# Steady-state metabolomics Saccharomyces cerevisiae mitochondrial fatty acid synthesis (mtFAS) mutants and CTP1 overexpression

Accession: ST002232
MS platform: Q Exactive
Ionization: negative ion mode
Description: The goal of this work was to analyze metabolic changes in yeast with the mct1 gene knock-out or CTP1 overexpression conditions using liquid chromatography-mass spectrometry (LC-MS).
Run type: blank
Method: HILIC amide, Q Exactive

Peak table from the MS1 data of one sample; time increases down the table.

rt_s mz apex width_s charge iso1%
273 102.010 2.7e6 4 - -
273 119.049 2.1e6 4 - -
273 130.029 1.6e6 4 - -
273 93.046 1.5e6 4 - -
273 120.061 1.1e6 3 - -
274 268.131 1.4e6 2 - -
274 81.046 3.1e6 3 - -
275 151.099 9.6e5 9 - -
275 106.049 1.1e6 2 - -
275 121.028 3.0e6 1 - -
275 97.005 2.1e6 1 - -
276 107.038 6.1e6 1 - -
276 103.017 1.1e6 1 - -
278 141.021 5.9e6 1 - -
278 188.058 5.8e6 2 - -
278 200.058 5.5e6 2 - -
278 124.015 4.1e6 1 - -
278 118.005 3.8e6 1 - -
278 145.016 3.6e6 2 - -
278 144.044 3.5e6 2 - -
278 130.029 2.9e6 2 - -
278 249.089 2.9e6 4 - -
278 174.042 2.8e6 2 - -
278 198.042 2.8e6 3 - -
278 186.042 2.8e6 3 - -
278 133.016 2.6e6 2 - -
278 208.063 2.5e6 3 - -
278 156.032 2.5e6 2 - -
278 235.074 2.4e6 3 - -
278 276.100 2.2e6 1 - -
278 119.049 2.1e6 1 - -
278 168.032 2.1e6 3 - -
278 154.041 2.1e6 2 - -
278 129.034 2.0e6 2 - -
278 183.031 1.9e6 2 - -
278 134.040 1.9e6 1 - -
278 189.042 1.9e6 12 - -
278 140.026 1.8e6 2 - -
278 103.018 1.8e6 1 - -
278 226.085 1.8e6 4 - -
